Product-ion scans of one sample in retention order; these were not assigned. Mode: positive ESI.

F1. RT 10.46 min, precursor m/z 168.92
peak	m/z	rel. int.
1	120.0237	999
2	123.0806	48
3	123.9481	36
4	125.9737	509
5	126.0550	29
6	127.0391	53
7	132.0231	23
8	136.0632	229
9	138.0346	42
10	139.9530	51
11	140.9529	146
12	141.0243	22
13	141.0658	35
14	142.0081	114
15	150.9144	30
16	151.0756	55
17	151.8954	25
18	152.0580	32
19	158.9636	161
20	160.0185	74

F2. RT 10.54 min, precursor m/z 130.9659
peak	m/z	rel. int.
1	89.9397	23
2	112.9559	999
3	120.0236	924
4	130.9665	529

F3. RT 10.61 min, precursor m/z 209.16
peak	m/z	rel. int.
1	82.0650	32
2	83.0854	46
3	84.0806	35
4	96.0807	45
5	98.0963	32
6	100.1120	974
7	110.0600	110
8	120.0236	198
9	122.0599	23
10	127.0866	648
11	139.0866	999
12	167.9109	82
13	185.9216	29
14	190.9331	155
15	192.1383	80

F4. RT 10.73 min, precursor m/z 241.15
peak	m/z	rel. int.
1	96.0807	40
2	100.1120	41
3	113.1073	43
4	114.0913	190
5	120.0236	224
6	127.1227	20
7	128.0706	60
8	135.0553	26
9	138.0343	23
10	143.1179	73
11	171.1492	23
12	182.1180	22
13	197.1650	32
14	205.1336	86
15	213.1591	24
16	220.9191	171
17	223.0293	334
18	223.1440	999
19	224.1281	516
20	225.9242	21
21	238.9297	216

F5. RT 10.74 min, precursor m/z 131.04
peak	m/z	rel. int.
1	89.9399	34
2	112.9558	999
3	120.0236	624

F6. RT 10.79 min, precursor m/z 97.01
peak	m/z	rel. int.
1	60.9864	25
2	78.9970	999
3	97.0076	140

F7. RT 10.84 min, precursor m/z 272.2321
peak	m/z	rel. int.
1	120.0237	999
2	138.0344	33
3	154.9668	28
4	169.9768	25
5	180.9453	47
6	191.9366	28
7	193.9301	143
8	197.9724	977
9	199.9519	99
10	215.9827	117
11	217.9622	29
12	225.9673	278
13	227.9522	23
14	228.9933	29
15	231.8316	27
16	243.0705	21
17	243.9774	56
18	245.9408	53
19	253.8968	47
20	254.0517	58
21	255.1701	89

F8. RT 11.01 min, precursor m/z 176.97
peak	m/z	rel. int.
1	119.0860	22
2	120.0236	999
3	121.1011	74
4	132.9407	22
5	133.0077	60
6	135.0813	20
7	138.0344	27
8	148.0501	23
9	149.0232	102
10	149.0389	80
11	149.1328	23
12	152.8929	20
13	153.9466	96
14	158.9510	82
15	158.9614	141
16	159.0806	121
17	159.1171	48
18	160.0223	28
19	162.9523	42
20	176.9717	109

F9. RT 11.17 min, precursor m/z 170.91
peak	m/z	rel. int.
1	120.0237	999
2	129.9586	40
3	138.0341	51
4	143.0284	23
5	143.0854	27
6	143.9744	36
7	147.9697	23
8	152.8636	37
9	152.9036	225
10	153.0236	23
11	153.0912	32
12	154.0500	51
13	154.1224	29

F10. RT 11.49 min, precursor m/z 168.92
peak	m/z	rel. int.
1	105.9348	30
2	119.9507	24
3	120.0236	999
4	122.1047	22
5	123.0801	31
6	123.9483	42
7	125.9736	400
8	127.0391	62
9	135.0554	42
10	136.0632	444
11	139.9533	25
12	140.9528	120
13	141.0108	21
14	141.0660	48
15	142.0082	25
16	143.8351	21
17	151.0754	57
18	151.1117	23
19	152.0582	73
20	158.9635	111

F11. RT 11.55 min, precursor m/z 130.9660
peak	m/z	rel. int.
1	89.9398	36
2	112.9559	999
3	120.0236	723
4	130.9665	611

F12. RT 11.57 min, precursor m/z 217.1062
peak	m/z	rel. int.
1	111.0441	58
2	111.0805	45
3	120.0237	164
4	135.0553	30
5	155.0704	999
6	173.0809	453
7	198.9305	32
8	199.0183	65
9	199.0966	438

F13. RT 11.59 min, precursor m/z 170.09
peak	m/z	rel. int.
1	52.9113	20
2	83.8678	21
3	111.9845	32
4	120.0237	999
5	128.9508	30
6	129.0040	44
7	129.0124	21
8	138.0346	39
9	142.0079	26
10	147.0233	33
11	151.8559	56
12	151.8960	65
13	151.9661	33

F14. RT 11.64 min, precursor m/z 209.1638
peak	m/z	rel. int.
1	82.0651	39
2	83.0855	58
3	84.0807	40
4	96.0807	57
5	98.0964	30
6	100.1120	939
7	110.0600	118
8	120.0237	47
9	122.0601	27
10	127.0866	642
11	139.0866	999
12	190.9332	31
13	192.1384	96
14	209.1649	504

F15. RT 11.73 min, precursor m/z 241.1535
peak	m/z	rel. int.
1	96.0808	30
2	100.1121	37
3	113.1074	28
4	114.0915	141
5	120.0237	187
6	127.1230	26
7	128.0708	35
8	143.1180	81
9	171.1494	44
10	182.1177	21
11	197.1648	23
12	205.1337	85
13	220.9195	91
14	223.0297	138
15	223.1443	999
16	224.1284	357
17	238.9299	93

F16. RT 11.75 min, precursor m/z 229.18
peak	m/z	rel. int.
1	105.9343	22
2	120.0236	999
3	131.9469	21
4	138.0339	29
5	165.8315	20
6	167.8607	24
7	175.8589	22
8	180.8024	22
9	184.1762	22
10	201.7879	21
11	209.1645	203
12	210.8148	21
13	211.1715	594

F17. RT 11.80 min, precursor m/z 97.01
peak	m/z	rel. int.
1	60.9864	24
2	78.9970	999
3	97.0076	126

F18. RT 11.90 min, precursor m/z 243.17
peak	m/z	rel. int.
1	98.0964	42
2	100.1121	59
3	117.1388	39
4	120.0237	108
5	127.1231	48
6	135.0555	39
7	197.1653	32
8	207.1494	115
9	208.1332	40
10	225.1599	509
11	226.1440	999

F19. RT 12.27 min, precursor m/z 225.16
peak	m/z	rel. int.
1	96.0808	26
2	98.0965	661
3	100.1121	42
4	105.0335	60
5	115.1231	22
6	117.1388	28
7	120.0238	97
8	143.1181	128
9	147.0443	71
10	178.1229	41
11	180.1384	22
12	196.1335	228
13	198.1490	55
14	206.9747	44
15	207.1494	999
16	208.1334	354

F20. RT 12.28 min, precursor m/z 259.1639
peak	m/z	rel. int.
1	84.0807	85
2	85.0647	60
3	96.0807	133
4	98.0964	191
5	100.1121	347
6	113.1074	94
7	114.0914	294
8	117.1387	105
9	120.0236	288
10	131.1179	84
11	143.1178	75
12	152.0708	73
13	156.1383	180
14	169.1336	54
15	171.1492	71
16	180.1384	146
17	187.1442	91
18	205.1335	142
19	209.1648	792
20	210.1489	113
21	214.1438	480
22	223.1441	429
23	224.1281	107
24	225.1597	219
25	227.1755	421
26	240.8780	50
27	241.1548	999
28	242.1387	481

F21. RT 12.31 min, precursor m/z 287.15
peak	m/z	rel. int.
1	120.0237	134
2	177.0677	121
3	222.9689	24
4	224.8333	41
5	224.9660	53
6	242.1389	36
7	242.8443	23
8	268.9409	84
9	269.1442	999
10	269.1859	67
11	278.1432	29

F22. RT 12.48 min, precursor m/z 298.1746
peak	m/z	rel. int.
1	96.0807	42
2	120.0236	284
3	185.1283	27
4	196.1570	372
5	199.0167	27
6	200.0243	142
7	214.1676	292
8	217.0268	27
9	223.1441	330
10	224.1520	274
11	225.1601	55
12	226.1437	45
13	235.9532	258
14	237.0810	59
15	241.1548	205
16	242.1626	389
17	252.0920	595
18	253.1462	76
19	253.1570	98
20	253.9638	87
21	254.1079	59
22	254.1522	26
23	271.1592	53
24	279.1284	60
25	279.9431	91
26	280.0869	999
27	280.1653	62
28	280.8859	240

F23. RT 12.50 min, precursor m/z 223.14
peak	m/z	rel. int.
1	96.0808	999
2	98.0602	57
3	98.0964	24
4	110.0603	32
5	120.0237	311
6	126.0915	29
7	154.0864	70
8	195.1494	126
9	204.9855	34
10	205.0193	29
11	205.1338	934
12	206.1178	67
13	207.0326	126
14	209.9249	74
15	218.9307	38

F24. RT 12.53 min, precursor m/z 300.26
peak	m/z	rel. int.
1	119.9509	30
2	120.0236	999
3	220.9172	21
4	225.1597	172
5	227.1755	407
6	281.9968	22
7	282.0993	91
8	282.1791	28
9	282.8732	139
10	282.8878	66
11	291.9281	21

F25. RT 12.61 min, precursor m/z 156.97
peak	m/z	rel. int.
1	94.9656	112
2	112.9762	34
3	113.0179	27
4	113.9636	21
5	120.0237	759
6	122.9717	21
7	126.9554	22
8	129.0128	21
9	138.0343	24
10	138.9638	999
11	144.0808	24

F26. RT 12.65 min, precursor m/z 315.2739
peak	m/z	rel. int.
1	120.0237	630
2	227.1756	168
3	241.0035	30
4	252.8283	167
5	269.1440	32
6	270.8389	149
7	287.1548	22
8	288.8492	23
9	297.1391	999

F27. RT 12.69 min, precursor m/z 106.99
peak	m/z	rel. int.
1	60.9865	25
2	78.9971	999
3	97.0077	115

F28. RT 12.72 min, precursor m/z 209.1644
peak	m/z	rel. int.
1	82.0653	45
2	83.0857	63
3	84.0809	52
4	96.0810	61
5	98.0967	31
6	100.1123	999
7	110.0603	119
8	120.0239	90
9	122.0604	27
10	127.0869	599
11	139.0869	926
12	166.1594	21
13	192.1389	97
14	209.1654	130

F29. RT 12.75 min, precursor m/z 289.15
peak	m/z	rel. int.
1	120.0236	299
2	271.1397	999
3	289.1501	854

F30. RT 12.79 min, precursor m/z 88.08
peak	m/z	rel. int.
1	70.0651	999
2	71.0491	215

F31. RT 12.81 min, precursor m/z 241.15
peak	m/z	rel. int.
1	96.0807	28
2	100.1121	43
3	113.1074	35
4	114.0914	109
5	120.0237	227
6	127.1231	24
7	128.0706	38
8	135.0555	20
9	143.1179	90
10	171.1492	45
11	182.1176	28
12	197.1649	39
13	205.1336	92
14	213.1596	20
15	220.9192	209
16	222.9930	101
17	223.0296	169
18	223.1441	999
19	223.9406	56
20	223.9770	57
21	224.1282	305
22	238.9298	207

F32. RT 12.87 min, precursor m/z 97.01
peak	m/z	rel. int.
1	60.9865	27
2	78.9970	999
3	97.0076	124

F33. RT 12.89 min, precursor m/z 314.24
peak	m/z	rel. int.
1	120.0237	999
2	138.0344	41
3	196.1336	23
4	241.0040	23
5	252.8284	268
6	269.1497	282
7	270.8387	258
8	285.8354	101
9	285.8756	34
10	286.9317	47
11	288.8492	60
12	296.0823	46
13	296.1603	50
14	296.9070	48
15	296.9699	41
16	298.9081	41
17	303.8852	36

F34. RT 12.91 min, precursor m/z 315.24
peak	m/z	rel. int.
1	85.0015	26
2	86.8828	25
3	120.0236	854
4	124.0450	24
5	169.1181	28
6	200.8763	27
7	227.1754	977
8	241.0036	60
9	252.8282	266
10	266.8482	28
11	269.1440	52
12	270.8385	264
13	278.7934	26
14	286.9294	51
15	287.8314	42
16	295.0133	27
17	295.0198	27
18	297.1389	999
19	298.9082	34
20	313.0164	48

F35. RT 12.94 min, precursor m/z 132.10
peak	m/z	rel. int.
1	88.0756	999
2	114.0913	119
3	120.0236	174

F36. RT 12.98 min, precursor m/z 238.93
peak	m/z	rel. int.
1	120.0236	999
2	133.0858	32
3	138.0341	31
4	159.0350	20
5	166.9586	25
6	194.1176	29
7	194.9211	26
8	194.9384	27
9	194.9661	37
10	196.9615	41
11	197.9011	272
12	210.9655	24
13	210.9781	99
14	210.9960	21
15	212.9321	39
16	215.9117	174
17	220.9190	269
18	220.9903	48
19	221.0915	21
20	221.1031	39
21	221.1284	173
22	221.9246	34
23	221.9442	23
24	222.1125	30
25	238.9290	285

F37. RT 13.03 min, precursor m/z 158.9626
peak	m/z	rel. int.
1	96.9609	110
2	106.9919	255
3	114.0494	49
4	114.9715	37
5	116.9763	176
6	120.0236	303
7	124.9672	21
8	130.0080	71
9	130.0443	45
10	140.9528	999
11	141.1385	30
12	142.0442	22
13	142.0862	24
14	148.0186	88
15	158.9634	964

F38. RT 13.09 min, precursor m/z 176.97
peak	m/z	rel. int.
1	120.0237	999
2	121.1011	62
3	132.9658	28
4	133.0076	39
5	135.1170	23
6	138.0341	38
7	148.0190	23
8	149.0234	44
9	149.0390	27
10	149.1329	25
11	150.9765	29
12	158.1169	20
13	158.9511	25
14	159.0346	443
15	159.0709	696
16	159.1163	30

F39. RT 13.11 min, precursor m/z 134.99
peak	m/z	rel. int.
1	72.9609	56
2	78.9969	27
3	90.9716	32
4	106.9919	161
5	107.0855	46
6	116.1071	65
7	116.9506	55
8	117.1103	112
9	120.0237	999

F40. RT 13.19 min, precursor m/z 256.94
peak	m/z	rel. int.
1	120.0237	279
2	211.0060	507
3	211.0424	684
4	212.1283	40
5	212.9319	65
6	228.9271	93
7	229.0164	590
8	229.0529	999
9	230.9425	102
10	238.9106	69
11	238.9798	35
12	239.0369	35
13	239.1390	60
14	239.9849	684
15	240.1232	45
16	246.9374	150

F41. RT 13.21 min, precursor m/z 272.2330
peak	m/z	rel. int.
1	120.0237	701
2	193.9301	22
3	220.9191	70
4	228.1231	42
5	229.9813	34
6	238.9298	46
7	254.9327	43
8	254.9877	79
9	255.0197	30
10	255.1335	63
11	255.1703	413
12	256.1179	29
13	256.1740	999

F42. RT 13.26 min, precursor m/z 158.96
peak	m/z	rel. int.
1	96.9609	65
2	106.9920	76
3	114.0913	24
4	116.9763	59
5	120.0236	155
6	140.1070	55
7	140.9528	999
8	142.0863	25
9	158.9634	950

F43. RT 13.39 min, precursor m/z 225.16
peak	m/z	rel. int.
1	81.0698	23
2	98.0964	216
3	115.1230	23
4	120.0236	107
5	178.1227	70
6	196.1333	153
7	196.9618	155
8	207.1492	999
9	208.1332	140

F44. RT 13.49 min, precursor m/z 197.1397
peak	m/z	rel. int.
1	98.0966	25
2	98.9840	24
3	120.0237	999
4	138.0342	29
5	140.9528	105
6	152.0822	35
7	153.9113	228
8	158.9635	102
9	168.9666	33
10	169.9062	44
11	171.9218	287
12	178.9513	318
13	179.1181	87
14	180.1134	48
15	181.9176	184
16	185.9011	199
17	187.9174	21

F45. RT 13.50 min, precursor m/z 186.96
peak	m/z	rel. int.
1	116.1070	85
2	120.0237	823
3	138.0341	46
4	140.9521	23
5	142.0864	42
6	142.1228	66
7	144.1384	185
8	145.9298	35
9	158.9635	295
10	168.9222	414
11	168.9478	999
12	169.1336	52
13	169.1699	78
14	169.9064	53
15	169.9513	34
16	170.1540	48
17	176.9741	82
18	186.9584	868

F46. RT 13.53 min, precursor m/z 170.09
peak	m/z	rel. int.
1	58.0645	23
2	120.0237	999
3	138.0340	39
4	142.0977	20
5	153.0659	140
6	158.9636	23

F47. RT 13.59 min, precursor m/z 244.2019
peak	m/z	rel. int.
1	100.1121	100
2	117.1387	36
3	120.0237	38
4	209.1649	999
5	210.1490	20
6	226.1913	27
7	227.1755	965

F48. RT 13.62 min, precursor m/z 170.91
peak	m/z	rel. int.
1	75.1060	22
2	120.0237	999
3	121.9623	21
4	126.1279	35
5	152.9034	134
6	153.0655	50
7	153.0912	67
8	154.1583	24

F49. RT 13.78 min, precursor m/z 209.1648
peak	m/z	rel. int.
1	82.0651	44
2	83.0855	52
3	84.0808	39
4	96.0808	59
5	98.0965	28
6	100.1121	898
7	110.0601	116
8	120.0237	72
9	122.0602	30
10	127.0867	645
11	139.0867	999
12	166.1592	27
13	192.1384	94
14	209.1650	291

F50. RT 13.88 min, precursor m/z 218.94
peak	m/z	rel. int.
1	100.1037	18
2	105.0939	17
3	114.1173	19
4	114.9234	18
5	120.0237	504
6	166.2116	17
7	166.9526	19
8	200.9194	173
9	200.9321	667
10	203.1432	33
11	218.9427	999

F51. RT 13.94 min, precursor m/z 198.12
peak	m/z	rel. int.
1	108.0880	23
2	116.1070	62
3	120.0237	297
4	127.0865	32
5	138.0335	33
6	140.9529	47
7	141.8605	22
8	142.0865	38
9	153.1023	51
10	153.9115	59
11	155.1178	108
12	156.0770	137
13	158.9633	64
14	169.9301	757
15	170.9141	127
16	171.9218	73
17	175.8779	23
18	177.9354	62
19	180.1392	26
20	180.1494	97
21	180.9348	64
22	181.0973	999
23	181.9176	57
24	185.9018	48
25	187.9410	34
26	193.9301	175
27	195.9300	30
28	195.9458	195

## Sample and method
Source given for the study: environmental samples
Mass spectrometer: LTQ Orbitrap Velos Pro
This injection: material: stream water; health: hydraulic fracturing impacted; setting: Laurel stream; time: day 7; microcosm type: biotic; treatment: DBNPA biocide
Study: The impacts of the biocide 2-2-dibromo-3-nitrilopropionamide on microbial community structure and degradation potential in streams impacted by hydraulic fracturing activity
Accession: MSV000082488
